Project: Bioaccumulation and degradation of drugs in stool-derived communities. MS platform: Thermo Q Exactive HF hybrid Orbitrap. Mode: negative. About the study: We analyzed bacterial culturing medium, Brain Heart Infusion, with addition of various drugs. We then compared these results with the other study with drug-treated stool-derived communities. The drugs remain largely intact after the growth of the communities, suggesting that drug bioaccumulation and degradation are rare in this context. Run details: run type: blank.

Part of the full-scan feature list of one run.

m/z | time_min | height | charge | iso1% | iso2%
162.9818 | 2.67 | 4.6e4 | - | - | -
72.9922 | 2.67 | 4.5e4 | - | - | -
273.0170 | 2.67 | 4.4e4 | - | - | -
143.9513 | 2.67 | 4.2e4 | - | - | -
253.9796 | 2.67 | 4.1e4 | - | - | -
508.9393 | 2.67 | 3.6e4 | - | - | -
215.0324 | 2.67 | 3.2e4 | - | - | -
235.9816 | 2.67 | 3.2e4 | - | - | -
276.9920 | 2.67 | 3.1e4 | - | - | -
172.9407 | 2.67 | 3.0e4 | - | - | -
171.9464 | 2.67 | 2.9e4 | - | - | -
321.9670 | 2.67 | 2.7e4 | - | - | -
165.0187 | 2.67 | 2.6e4 | - | - | -
249.9421 | 2.67 | 2.6e4 | - | - | -
257.0055 | 2.67 | 2.5e4 | - | - | -
196.0223 | 2.67 | 2.5e4 | - | - | -
127.0393 | 2.67 | 2.4e4 | - | - | -
192.9840 | 2.68 | 5.9e4 | - | - | -
197.9091 | 2.68 | 4.2e4 | - | - | -
240.8707 | 2.68 | 4.0e4 | - | - | -
210.9688 | 2.68 | 3.6e4 | - | - | -
161.9347 | 2.68 | 3.3e4 | - | - | -
234.8721 | 2.68 | 3.2e4 | - | - | -
238.8699 | 2.68 | 3.1e4 | - | - | -
124.9542 | 2.68 | 2.7e4 | - | - | -
365.0245 | 2.68 | 2.6e4 | - | - | -
179.9720 | 2.68 | 2.5e4 | - | - | -
369.0357 | 2.68 | 2.4e4 | - | - | -
122.9748 | 2.68 | 2.2e4 | - | - | -
306.9774 | 2.68 | 7.8e4 | - | - | -
195.9133 | 2.68 | 2.8e4 | - | - | -
355.0205 | 2.69 | 2.7e4 | - | - | -
372.8081 | 2.69 | 3.2e4 | - | - | -
165.8939 | 2.69 | 2.7e4 | - | - | -
202.9059 | 2.69 | 2.4e4 | - | - | -
102.9369 | 2.69 | 2.2e4 | - | - | -
172.9101 | 2.69 | 2.2e4 | - | - | -
182.8961 | 2.70 | 5.6e4 | - | - | -
325.8622 | 2.70 | 3.9e4 | - | - | -
227.1399 | 2.70 | 2.2e4 | - | - | -
